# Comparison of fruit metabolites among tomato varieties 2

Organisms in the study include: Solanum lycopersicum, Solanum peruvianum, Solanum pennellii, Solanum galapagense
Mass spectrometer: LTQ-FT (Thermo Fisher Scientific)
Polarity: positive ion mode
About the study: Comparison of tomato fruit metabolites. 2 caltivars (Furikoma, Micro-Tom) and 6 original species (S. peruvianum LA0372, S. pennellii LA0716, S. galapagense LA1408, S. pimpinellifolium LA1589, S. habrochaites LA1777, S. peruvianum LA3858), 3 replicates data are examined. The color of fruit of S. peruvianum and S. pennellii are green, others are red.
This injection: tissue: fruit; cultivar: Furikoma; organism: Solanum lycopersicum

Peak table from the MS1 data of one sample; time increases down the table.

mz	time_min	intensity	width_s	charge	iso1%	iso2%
271.188	33.95	3.2e4	7	-	-	-
1102.664	33.95	5.0e3	17	-	-	-
266.230	33.98	2.0e4	12	-	-	-
280.248	33.98	2.0e4	12	-	-	-
810.380	33.98	1.4e4	48	1	41	-
785.608	33.98	5.7e3	10	-	-	-
143.060	33.98	4.9e3	15	-	-	-
324.207	34.01	7.9e3	36	-	-	-
235.183	34.03	2.9e4	8	-	-	-
249.203	34.03	1.8e4	10	-	-	-
143.118	34.03	1.0e4	17	-	-	-
811.437	34.03	5.4e3	10	-	-	-
378.046	34.06	6.8e3	15	-	-	-
287.162	34.08	2.6e4	11	-	-	-
336.275	34.08	1.2e4	17	-	-	-
350.290	34.08	9.9e3	19	-	-	-
1123.643	34.08	9.5e3	24	-	-	-
224.186	34.08	7.5e3	13	-	-	-
280.248	34.11	3.5e4	10	-	-	-
142.098	34.11	3.1e4	16	-	-	-
387.180	34.11	2.6e4	9	-	-	-
404.207	34.11	1.9e4	9	-	-	-
784.603	34.11	8.9e3	35	-	-	-
730.539	34.11	8.4e3	20	-	-	-
378.046	34.14	7.7e3	19	-	-	-
609.311	34.14	5.3e3	19	-	-	-
287.162	34.16	1.9e4	14	-	-	-
611.278	34.16	8.3e3	9	-	-	-
780.587	34.16	6.2e3	14	-	-	-
1253.534	34.16	5.9e3	14	-	-	-
382.029	34.19	1.6e4	45	-	-	-
783.590	34.19	1.2e4	31	-	-	-
142.098	34.22	3.1e4	8	-	-	-
249.208	34.22	2.1e4	8	-	-	-
143.118	34.24	9.8e3	13	-	-	-
812.421	34.24	9.0e3	14	-	-	-
294.260	34.24	5.2e3	11	-	-	-
143.061	34.30	6.8e3	9	-	-	-
810.448	34.30	5.9e3	19	-	-	-
142.098	34.32	3.2e4	8	-	-	-
810.434	34.32	1.2e4	34	-	-	-
309.998	34.35	2.1e4	31	-	-	-
308.001	34.35	1.8e4	34	-	-	-
781.541	34.40	1.5e4	145	-	-	-
224.186	34.40	1.3e4	36	-	-	-
143.118	34.40	1.1e4	8	-	-	-
810.603	34.40	7.4e3	42	-	-	-
236.178	34.40	4.7e3	11	-	-	-
253.090	34.42	1.1e4	25	-	-	-
541.616	34.45	1.3e4	47	-	-	-
1125.686	34.45	1.3e4	6	-	-	-
505.158	34.48	3.6e4	11	1	27	-
294.113	34.48	2.0e4	6	-	-	-
1123.642	34.48	1.2e4	12	-	-	-
198.185	34.48	1.2e4	28	-	-	-
781.576	34.48	7.6e3	47	-	-	-
861.342	34.50	1.2e4	9	-	-	-
254.088	34.53	3.0e4	15	-	-	-
381.036	34.53	1.9e4	17	-	-	-
142.098	34.55	3.3e4	12	-	-	-
1103.705	34.55	1.3e4	68	-	-	-
784.558	34.55	1.2e4	74	-	-	-
782.585	34.60	1.9e4	52	-	-	-
812.422	34.60	9.2e3	9	-	-	-
469.348	34.60	7.6e3	19	-	-	-
612.208	34.60	4.8e3	17	-	-	-
810.379	34.65	1.1e4	11	-	-	-
142.098	34.68	3.6e4	43	-	-	-
143.118	34.68	1.2e4	38	-	-	-
380.041	34.68	5.3e3	50	-	-	-
819.416	34.70	6.2e3	13	-	-	-
607.253	34.70	4.9e3	20	-	-	-
545.945	34.73	1.1e4	43	-	-	-
833.522	34.73	8.7e3	11	-	-	-
376.023	34.73	5.4e3	11	-	-	-
609.240	34.76	6.9e3	45	-	-	-
235.213	34.81	3.8e3	11	-	-	-
198.185	34.84	1.3e4	10	-	-	-
345.282	34.84	6.0e3	18	-	-	-
780.538	34.87	2.8e4	325	-	-	-
382.030	34.87	1.4e4	39	-	-	-
810.936	34.89	1.4e4	89	-	-	-
470.358	34.89	1.4e4	67	-	-	-
546.279	34.89	1.1e4	32	-	-	-
236.187	34.89	6.8e3	11	-	-	-
239.212	34.95	1.4e4	25	-	-	-
198.185	34.95	1.1e4	39	-	-	-
812.420	34.95	9.2e3	31	-	-	-
236.177	34.95	4.2e3	18	-	-	-
308.001	34.97	1.5e4	23	-	-	-
787.608	34.97	7.0e3	13	-	-	-
783.605	34.97	5.7e3	27	-	-	-
540.939	35.00	1.6e4	62	-	-	-
382.030	35.00	1.6e4	23	-	-	-
789.549	35.00	8.6e3	19	-	-	-
610.212	35.00	7.8e3	31	-	-	-
612.209	35.00	6.3e3	15	-	-	-
758.555	35.00	5.7e3	11	-	-	-
376.050	35.00	5.2e3	21	-	-	-
785.608	35.05	6.3e3	10	-	-	-
266.236	35.05	5.4e3	11	-	-	-
811.384	35.08	6.9e3	23	-	-	-
207.159	35.11	9.2e3	46	-	-	-
1102.665	35.11	5.4e3	29	-	-	-
309.998	35.13	1.6e4	21	-	-	-
784.618	35.13	6.6e3	24	-	-	-
308.001	35.16	1.5e4	35	-	-	-
239.212	35.16	1.4e4	53	-	-	-
143.118	35.19	8.9e3	23	-	-	-
381.036	35.21	2.0e4	43	-	-	-
540.604	35.21	1.9e4	60	-	-	-
785.574	35.21	1.7e4	42	-	-	-
376.023	35.24	4.1e3	15	-	-	-
611.277	35.27	6.5e3	10	-	-	-
378.019	35.27	5.4e3	35	-	-	-
376.050	35.27	4.7e3	13	-	-	-
1125.688	35.29	9.8e3	29	-	-	-
810.399	35.32	2.2e4	11	1	52	-
224.186	35.32	1.4e4	35	-	-	-
142.098	35.35	2.8e4	10	-	-	-
784.557	35.43	1.3e4	40	-	-	-
382.030	35.43	1.3e4	11	-	-	-
609.241	35.43	5.8e3	32	-	-	-
253.086	35.46	9.8e3	29	-	-	-
377.046	35.46	7.5e3	40	-	-	-
811.388	35.46	6.7e3	13	-	-	-
609.313	35.46	6.4e3	14	-	-	-
540.622	35.46	6.1e3	19	3	91	-
545.946	35.48	1.0e4	8	-	-	-
551.353	35.48	1.0e4	27	2	65	-
810.952	35.48	5.1e3	19	-	-	-
250.210	35.51	6.7e3	10	-	-	-
810.885	35.54	1.4e4	16	-	-	-
382.030	35.56	1.1e4	8	-	-	-
381.036	35.59	1.9e4	19	-	-	-
198.185	35.59	1.4e4	6	-	-	-
1253.536	35.59	1.1e4	34	-	-	-
143.118	35.59	9.8e3	34	-	-	-
1118.688	35.59	7.8e3	51	-	-	-
730.540	35.62	8.8e3	64	-	-	-
611.278	35.62	7.6e3	8	-	-	-
610.304	35.62	6.2e3	19	-	-	-
783.556	35.64	1.8e4	146	-	-	-
280.248	35.64	8.2e3	19	-	-	-
410.762	35.64	6.3e3	32	-	-	-
198.185	35.67	1.2e4	34	-	-	-
545.945	35.67	1.0e4	29	-	-	-
698.485	35.67	5.3e3	10	-	-	-
381.036	35.70	1.9e4	18	-	-	-
1101.662	35.70	9.2e3	29	-	-	-
266.230	35.70	6.6e3	30	-	-	-
758.553	35.70	6.3e3	34	-	-	-
142.098	35.72	2.9e4	22	-	-	-
308.001	35.72	1.4e4	10	-	-	-
781.530	35.72	1.1e4	13	-	-	-
540.621	35.72	7.7e3	16	-	-	-
380.042	35.72	6.6e3	51	-	-	-
781.577	35.72	6.3e3	40	-	-	-
782.505	35.72	5.1e3	13	-	-	-
609.311	35.72	4.5e3	14	-	-	-
309.998	35.75	1.6e4	22	-	-	-
540.939	35.75	1.5e4	21	-	-	-
469.348	35.78	1.0e4	18	-	-	-
833.521	35.78	8.8e3	19	-	-	-
324.207	35.80	6.4e3	24	-	-	-
541.616	35.83	1.4e4	8	-	-	-
810.382	35.83	1.3e4	135	-	-	-
783.607	35.83	6.5e3	28	-	-	-
469.341	35.83	4.5e3	14	-	-	-
810.400	35.86	2.7e4	30	-	-	-
540.939	35.86	1.6e4	50	3	58	-
551.854	35.86	5.8e3	10	-	-	-
379.029	35.88	6.6e3	18	-	-	-
546.279	35.91	1.2e4	27	-	-	-
237.187	35.91	4.4e3	10	-	-	-
518.325	35.94	1.8e4	8	-	-	-
382.030	35.94	1.4e4	24	-	-	-
345.282	35.96	6.6e3	18	-	-	-
1102.665	35.96	6.4e3	21	-	-	-
781.541	35.99	1.1e4	43	-	-	-
1132.743	35.99	8.5e3	14	-	-	-
787.609	35.99	8.2e3	14	-	-	-
1139.617	35.99	7.7e3	14	-	-	-
782.541	36.02	2.8e4	11	1	53	-
540.604	36.02	1.3e4	16	-	-	-
785.562	36.02	7.2e3	13	-	-	-
376.023	36.02	6.9e3	33	-	-	-
611.278	36.02	5.3e3	18	-	-	-
609.241	36.04	6.3e3	6	-	-	-
324.208	36.07	6.3e3	10	-	-	-
810.450	36.10	7.7e3	52	-	-	-
308.001	36.12	1.5e4	36	-	-	-
1101.661	36.12	9.0e3	25	-	-	-
1495.769	36.12	9.0e3	17	-	-	-
142.098	36.15	2.6e4	8	-	-	-
1118.688	36.15	7.8e3	85	-	-	-
343.267	36.15	6.8e3	32	-	-	-
781.541	36.17	1.2e4	46	-	-	-
673.482	36.17	1.1e4	56	-	-	-
1141.659	36.17	8.9e3	12	-	-	-
